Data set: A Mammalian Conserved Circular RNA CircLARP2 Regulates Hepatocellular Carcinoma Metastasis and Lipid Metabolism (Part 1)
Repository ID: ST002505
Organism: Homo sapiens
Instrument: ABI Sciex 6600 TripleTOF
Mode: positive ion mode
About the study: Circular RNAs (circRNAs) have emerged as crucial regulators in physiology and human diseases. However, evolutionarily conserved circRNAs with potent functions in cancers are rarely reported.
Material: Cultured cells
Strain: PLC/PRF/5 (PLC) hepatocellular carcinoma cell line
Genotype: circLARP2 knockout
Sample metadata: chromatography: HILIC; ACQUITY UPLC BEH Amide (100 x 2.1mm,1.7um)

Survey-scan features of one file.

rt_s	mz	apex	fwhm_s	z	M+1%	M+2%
622	217.874	2.4e6	4	-	-	-
623	1478.151	1.7e7	6	1	75	38
623	1458.087	1.4e7	5	1	101	48
623	756.549	8.2e6	7	1	54	-
623	1452.136	6.9e6	9	1	105	-
623	1562.154	2.6e6	7	-	-	-
624	844.620	2.3e7	6	1	56	21
624	1544.162	8.0e6	5	1	102	-
624	832.620	6.3e6	7	1	67	-
624	1438.116	5.8e6	4	1	113	101
624	839.624	5.6e6	8	-	-	-
624	1518.141	3.9e6	13	-	-	-
624	1477.143	2.9e6	3	-	-	-
624	589.518	1.2e7	7	-	-	-
624	387.289	7.3e6	7	1	30	-
624	1500.075	6.7e6	6	1	112	-
624	627.533	6.3e6	9	1	31	-
624	780.552	6.1e6	8	1	78	-
624	882.603	4.1e6	8	-	-	-
624	559.507	3.6e6	9	-	-	-
625	1484.103	2.4e7	6	1	82	41
625	1504.166	1.6e7	6	1	76	44
625	1465.160	1.3e7	4	1	83	42
625	1570.179	1.0e7	5	1	91	35
625	1464.133	7.7e6	5	-	-	-
625	1532.167	7.3e6	6	1	85	-
625	757.622	4.2e6	5	-	-	-
625	753.587	2.4e6	6	-	-	-
626	776.557	2.5e7	6	1	45	16
626	756.589	1.6e7	7	1	39	-
626	1596.189	5.6e6	4	1	78	-
626	865.579	3.3e6	5	-	-	-
626	840.574	2.3e6	14	-	-	-
627	1510.120	2.1e7	5	1	85	45
627	590.521	6.0e6	9	-	-	-
627	631.565	5.2e6	7	1	54	-
627	1491.184	1.7e7	5	1	88	43
627	1528.164	9.3e6	7	1	105	96
627	643.565	5.0e6	7	1	56	-
628	782.565	1.8e7	10	1	59	-
628	1558.177	4.8e6	9	-	-	-
628	890.655	4.5e6	6	-	-	-
628	783.606	3.5e6	18	-	-	-
629	1490.146	8.3e6	6	-	-	-
630	1466.150	4.4e6	6	-	-	-
631	1536.137	3.4e6	15	1	140	-
632	496.339	4.2e6	8	-	-	-
633	217.870	3.9e6	10	-	-	-
634	792.612	1.1e7	6	1	57	-
635	765.598	5.3e6	11	-	-	-
637	1552.128	1.1e7	5	1	109	-
637	1570.176	6.5e6	6	1	91	-
637	757.622	6.4e6	7	-	-	-
637	1530.181	4.8e6	5	-	-	-
637	1493.168	4.6e6	11	-	-	-
637	846.635	7.0e6	11	-	-	-
637	763.549	6.8e6	5	-	-	-
637	795.563	5.0e6	9	-	-	-
637	607.555	4.1e6	10	-	-	-
637	1624.217	3.1e6	3	-	-	-
637	522.354	2.5e6	4	-	-	-
638	701.529	7.1e6	8	-	-	-
638	1554.139	6.3e6	7	-	-	-
638	1596.191	9.9e6	5	1	97	-
638	1558.198	5.0e6	6	-	-	-
639	1578.145	2.5e7	6	1	99	49
640	818.568	8.5e6	6	1	57	-
640	1622.207	5.1e6	7	1	98	-
640	742.537	1.7e7	7	-	-	-
640	772.615	1.3e7	14	-	-	-
640	601.518	7.1e6	6	1	47	-
640	217.865	3.4e6	7	-	-	-
641	712.526	5.3e6	7	-	-	-
641	502.497	1.7e7	6	1	42	-
641	1518.181	1.5e7	7	1	94	-
641	743.540	1.1e7	6	-	-	-
641	863.634	1.0e7	8	1	36	-
642	808.581	2.1e7	13	1	47	-
642	606.553	1.9e7	10	-	-	-
642	1563.156	4.8e6	7	-	-	-
642	490.497	2.7e6	5	-	-	-
643	539.522	1.9e7	6	1	25	-
643	657.581	7.9e6	8	-	-	-
643	282.278	6.1e6	7	-	-	-
643	1562.151	2.8e6	3	-	-	-
644	700.527	1.5e7	16	-	-	-
644	736.574	3.3e6	15	-	-	-
644	731.542	3.0e6	6	-	-	-
644	494.565	2.4e6	6	-	-	-
645	808.620	1.4e7	8	-	-	-
645	627.533	1.4e7	7	1	50	-
645	742.572	3.9e6	20	-	-	-
645	559.507	2.6e6	7	-	-	-
645	793.591	2.6e6	6	-	-	-
645	791.605	2.2e6	4	-	-	-
645	725.530	1.8e6	6	-	-	-
645	764.558	1.2e7	8	1	56	-
645	772.579	1.1e7	9	1	50	-
645	635.539	5.4e6	8	-	-	-
645	1544.193	4.4e6	11	1	98	-
645	702.536	3.3e6	6	-	-	-
645	706.539	2.3e6	4	-	-	-
646	1578.180	6.1e6	6	1	100	-
646	1537.140	6.0e6	8	1	66	-
646	783.570	4.5e6	16	-	-	-
646	1566.178	3.7e6	5	1	108	98
647	888.647	1.5e7	8	1	55	24
647	1604.198	1.2e7	6	1	105	55
647	609.523	9.8e6	8	1	48	-
647	551.503	7.0e6	7	1	49	-
647	809.622	5.6e6	9	-	-	-
647	759.571	5.0e6	29	-	-	-
647	1531.182	4.4e6	13	-	-	-
647	674.510	3.5e6	6	-	-	-
647	851.633	2.3e6	11	-	-	-
647	692.555	2.2e6	13	-	-	-
647	743.575	1.9e6	6	-	-	-
647	844.620	1.2e7	7	1	66	-
647	806.605	4.1e6	6	1	62	-
648	692.521	1.4e7	7	1	48	-
648	1508.163	1.2e7	7	1	74	31
648	802.572	1.0e7	8	1	55	27
648	1554.182	9.5e6	7	1	85	94
648	1630.214	3.5e6	4	1	95	-
648	1592.201	2.9e6	6	-	-	-
648	772.524	2.3e6	5	-	-	-
649	1534.178	2.4e7	12	1	107	44
649	1560.193	1.9e7	11	1	93	47
649	1598.208	1.6e7	8	1	99	64
649	1523.179	6.2e6	6	-	-	-
649	364.260	4.4e6	7	-	-	-
649	1542.179	4.0e6	9	-	-	-
649	387.288	3.9e6	7	-	-	-
649	1624.220	3.8e6	8	1	63	-
649	1528.163	3.6e6	5	1	98	-
649	1496.158	3.3e6	4	1	75	-
649	338.341	2.6e6	6	-	-	-
649	752.591	1.8e6	5	-	-	-
649	758.567	1.1e7	23	-	-	-
649	908.620	1.1e7	6	1	53	21
649	891.594	1.1e7	7	1	46	-
649	834.597	5.6e6	10	1	44	-
649	816.574	4.9e6	9	1	51	-
649	1570.203	2.1e6	7	-	-	-
650	798.631	1.6e7	7	-	-	-
650	756.552	6.0e6	12	1	58	-
650	585.523	5.1e6	6	-	-	-
651	1586.205	7.3e6	7	1	92	46
651	1512.130	3.4e6	14	-	-	-
651	1524.177	2.2e6	4	-	-	-
651	1468.076	2.0e6	5	-	-	-
652	546.524	1.1e7	7	1	42	-
652	1478.116	7.9e6	7	-	-	-
652	745.621	4.6e6	7	1	62	-
652	564.534	4.4e6	5	-	-	-
652	1444.071	3.8e6	4	1	95	-
652	1507.142	3.3e6	5	-	-	-
652	874.630	2.5e6	5	-	-	-
652	615.534	1.9e6	7	-	-	-
653	710.592	1.7e7	6	1	40	17
653	848.615	4.7e6	7	1	82	-
653	439.203	2.2e6	6	-	-	-
653	706.538	1.9e6	6	-	-	-
653	688.526	2.5e7	7	-	-	-
653	809.653	2.5e7	7	1	54	13
653	798.594	1.9e7	6	1	66	-
653	1504.131	1.8e7	6	1	86	-
653	736.542	1.7e7	6	1	52	-
653	723.509	1.6e7	6	1	53	-
653	728.602	1.1e7	5	1	51	-
653	740.518	8.7e6	6	1	40	-
653	548.539	6.5e6	7	1	30	-
653	778.610	4.8e6	23	-	-	-
653	703.573	3.3e6	12	-	-	-
653	690.538	2.9e6	13	-	-	-
653	832.620	2.7e6	10	-	-	-
653	1539.150	2.5e6	10	-	-	-
653	826.623	2.5e6	9	-	-	-
654	1492.129	1.2e7	5	1	80	53
654	1531.153	9.9e6	9	-	-	-
654	1479.118	8.4e6	6	1	54	-
654	1470.086	2.2e6	4	-	-	-
654	1406.058	2.2e6	3	1	85	-
655	551.327	1.3e7	6	1	37	-
655	751.560	9.9e6	3	-	-	-
655	495.265	8.0e6	6	1	22	-
655	308.294	6.4e6	12	-	-	-
655	850.630	4.0e6	10	-	-	-
655	1343.930	3.9e6	3	-	-	-
655	313.273	2.4e6	13	-	-	-
655	833.624	2.3e6	3	-	-	-
655	707.491	1.9e6	6	-	-	-
655	834.636	2.8e6	14	-	-	-
656	738.542	2.2e7	7	1	48	-
656	1530.147	1.2e7	7	-	-	-
656	1554.146	1.1e7	6	1	82	63
656	824.612	1.1e7	8	1	67	-
656	689.530	9.7e6	7	-	-	-
656	1518.149	7.3e6	7	-	-	-
656	1542.147	7.0e6	7	1	87	56
656	1607.212	4.8e6	9	-	-	-
656	1595.216	2.9e6	7	-	-	-
656	1528.132	2.2e6	7	1	138	-
656	1456.072	2.2e6	4	-	-	-
656	269.211	1.5e6	9	-	-	-
657	756.588	2.3e7	7	1	41	-
657	806.605	3.2e6	7	-	-	-
658	1536.097	2.1e7	6	1	102	58
658	838.519	5.0e6	5	1	53	-
658	716.556	4.2e6	24	-	-	-
658	339.289	3.6e6	10	-	-	-
658	653.549	2.3e7	7	1	55	13
658	341.305	5.0e6	7	-	-	-
658	658.584	2.5e6	4	-	-	-
658	1471.090	2.0e6	8	-	-	-
659	766.534	6.2e6	11	1	63	-
659	1562.110	4.0e6	4	1	95	-
660	1436.142	2.1e7	5	1	102	41
660	714.541	7.8e6	9	1	48	-
660	1478.149	5.8e6	6	1	88	43
660	1581.172	2.4e6	6	-	-	-
661	862.630	2.2e7	9	1	53	17
661	1504.166	1.7e7	7	1	82	47
661	1466.154	5.3e6	5	1	60	-
661	806.566	3.0e6	11	-	-	-
661	478.328	2.9e6	7	-	-	-
661	1483.932	2.6e6	4	-	-	-
661	1497.111	2.4e6	7	-	-	-
661	804.588	2.4e6	6	-	-	-
661	480.344	1.7e6	8	-	-	-
662	1530.180	1.8e7	8	1	75	45
662	1466.908	1.8e7	6	1	82	41
662	1493.172	1.3e7	10	-	-	-
662	740.553	5.6e6	10	-	-	-
663	836.615	2.6e7	7	1	45	-
663	829.677	9.5e6	7	1	38	-
664	282.279	3.2e6	6	-	-	-
664	834.595	3.0e6	8	-	-	-
664	813.664	2.9e6	15	-	-	-
664	1556.199	1.7e7	6	1	87	68
665	766.571	1.6e7	6	1	51	-
665	1538.184	9.7e6	6	1	85	-
665	1566.214	5.9e6	10	-	-	-
665	1440.892	5.1e6	7	1	110	72
665	504.344	4.3e6	8	-	-	-
665	1587.208	4.1e6	9	-	-	-
665	803.663	2.7e6	9	-	-	-
667	537.535	1.2e7	6	1	31	-
667	1582.206	4.2e6	11	1	98	-
667	1594.217	2.7e6	5	-	-	-
668	1544.199	2.6e7	6	1	101	-
668	540.534	2.5e7	6	1	38	-
668	1540.203	1.3e7	10	1	72	-
668	1548.194	9.3e6	5	-	-	-
668	1567.216	6.9e6	10	-	-	-
668	1551.150	6.3e6	5	-	-	-
668	1564.200	5.8e6	7	1	83	-
668	645.581	5.5e6	6	-	-	-
668	523.527	4.4e6	5	-	-	-
668	1569.213	4.1e6	6	-	-	-
668	791.569	3.4e6	9	-	-	-
668	1570.214	6.8e6	8	1	72	-
668	217.860	2.9e6	18	-	-	-
669	1440.172	1.4e7	5	1	79	33
669	1522.192	1.1e7	3	-	-	-
669	742.570	7.8e6	10	-	-	-
669	392.291	7.0e6	6	-	-	-
669	1575.213	6.8e6	6	-	-	-
669	522.524	6.7e6	8	-	-	-
669	792.586	5.1e6	18	-	-	-
669	809.621	3.8e6	7	-	-	-
669	832.621	3.8e6	8	-	-	-
669	706.538	3.5e6	12	-	-	-
669	386.276	2.5e6	5	-	-	-
670	802.575	7.6e6	6	1	53	-
670	1559.213	6.0e6	12	-	-	-
670	1553.111	5.6e6	5	1	45	-
670	1550.150	5.6e6	5	-	-	-
670	1533.197	5.1e6	23	-	-	-
670	1601.229	2.9e6	4	-	-	-
671	797.656	1.1e7	6	1	54	-
671	1496.132	5.8e6	4	1	109	-
671	798.538	4.3e6	7	-	-	-
671	294.315	3.5e6	5	-	-	-
671	385.273	7.4e6	8	-	-	-
672	1546.217	2.5e7	14	1	75	-
672	1522.149	1.2e7	6	1	113	-
672	585.523	6.7e6	8	1	57	-
672	1498.150	5.6e6	7	-	-	-
672	1508.189	3.5e6	15	-	-	-
672	806.566	3.1e6	6	-	-	-
672	612.543	2.5e6	6	-	-	-
673	363.288	3.7e6	5	-	-	-
673	1585.230	2.8e6	6	-	-	-
674	1472.137	8.2e6	6	1	68	34
674	594.580	5.3e6	8	1	40	-
674	1500.162	3.5e6	6	-	-	-
674	615.535	3.4e6	4	-	-	-
675	756.553	1.0e7	6	-	-	-
676	1507.184	5.8e6	16	-	-	-
677	757.557	4.6e6	8	-	-	-
677	1499.157	3.9e6	16	-	-	-
677	658.541	3.0e6	5	-	-	-
678	1524.166	7.9e6	11	1	92	43
678	415.319	3.0e6	6	-	-	-
678	226.120	2.0e6	4	-	-	-
678	784.619	1.8e7	22	1	46	-
678	1542.218	1.5e7	8	1	85	97
678	1572.229	4.8e6	9	-	-	-
678	1522.226	4.1e6	7	-	-	-
678	1480.186	3.0e6	6	-	-	-
678	1551.186	2.7e6	5	1	98	-
679	534.524	8.4e6	6	1	43	-
679	264.268	2.8e6	7	-	-	-
679	1567.204	2.5e6	6	-	-	-
679	1529.188	2.2e6	7	-	-	-
680	804.590	1.5e7	8	1	57	16
680	714.541	1.1e7	7	1	31	-
680	820.584	7.0e6	7	1	54	-
680	637.555	6.9e6	9	1	64	-
680	756.588	6.5e6	11	1	44	-
680	783.572	5.4e6	9	-	-	-
680	764.558	3.1e6	6	-	-	-
680	684.554	2.9e6	6	-	-	-
680	819.606	2.6e6	11	-	-	-
681	1478.184	4.3e6	9	1	94	-
681	1573.230	3.5e6	8	1	50	-
681	1550.181	2.6e6	8	-	-	-
681	709.514	2.0e6	11	-	-	-
682	1545.237	1.3e7	7	-	-	-
682	1568.235	8.1e6	7	1	82	49
682	1504.196	4.7e6	11	1	68	-
682	1594.246	2.8e6	5	1	93	-
682	793.591	2.8e6	12	-	-	-
683	653.549	1.1e7	5	1	53	-
683	540.534	8.0e6	6	1	40	-
683	832.621	6.9e6	7	1	61	-
683	251.200	2.2e6	19	-	-	-
683	850.660	1.8e6	9	-	-	-
684	810.635	7.0e6	12	1	49	-
684	792.551	2.8e6	7	-	-	-
684	706.537	2.6e6	7	-	-	-
684	633.581	2.5e6	8	-	-	-
684	664.457	2.2e6	16	-	-	-
684	848.649	1.2e7	15	-	-	-
684	535.508	3.6e6	5	-	-	-
684	765.562	2.1e6	4	-	-	-
685	1496.108	2.7e6	7	1	74	-
686	888.647	2.0e7	7	1	55	-
686	782.604	1.8e7	7	1	50	-
686	629.549	1.8e7	12	1	50	14
686	313.273	7.0e6	10	1	21	-
686	847.687	2.3e6	7	-	-	-
686	791.567	1.9e6	5	-	-	-
686	862.630	2.0e7	8	1	55	-
686	724.524	1.6e7	10	1	44	-
686	1474.158	6.7e6	9	1	101	61
686	809.623	3.9e6	14	-	-	-
686	716.557	3.1e6	13	1	59	-
686	834.596	2.5e6	13	-	-	-
686	1378.062	2.5e6	4	1	99	-
686	436.281	2.0e6	9	-	-	-
686	1132.769	2.0e6	7	1	95	-
686	1446.099	1.6e6	6	-	-	-
687	1448.142	9.5e6	5	1	99	47
687	1472.105	7.5e6	8	1	103	-
687	217.864	2.1e6	6	-	-	-
687	740.496	2.0e6	6	-	-	-
687	279.268	2.0e6	6	-	-	-
688	1434.088	9.6e6	6	1	108	-
688	1514.151	4.9e6	8	1	114	-
688	1462.131	3.5e6	9	1	76	-
688	282.279	2.2e6	21	-	-	-
689	575.430	1.7e7	5	1	32	-
689	462.297	1.6e7	9	1	27	-
689	740.557	7.8e6	16	-	-	-
689	808.620	7.2e6	11	-	-	-
689	266.284	7.2e6	8	-	-	-
689	836.649	6.0e6	8	1	38	-
689	620.487	3.6e6	6	-	-	-
689	438.297	2.7e6	7	-	-	-
689	684.531	2.6e6	6	-	-	-
689	1426.061	2.3e6	5	1	59	-
689	1507.219	1.9e6	5	-	-	-
689	292.299	2.9e6	11	-	-	-
689	1408.087	2.5e6	7	-	-	-
689	362.276	1.9e6	6	-	-	-
690	1460.107	5.7e6	6	1	90	-
690	1500.164	3.4e6	10	1	79	71
690	1510.124	2.3e6	5	-	-	-
690	867.657	2.2e6	6	-	-	-
691	1430.093	2.4e7	5	1	98	51
691	759.571	1.5e7	10	-	-	-
691	914.662	4.6e6	6	1	78	-
691	774.540	4.1e6	8	1	57	-
691	1498.148	3.6e6	9	-	-	-
691	1437.137	2.6e6	6	-	-	-
691	611.539	2.1e7	7	1	55	13
691	1480.108	1.8e7	5	1	92	40
691	834.636	1.5e7	7	1	56	-
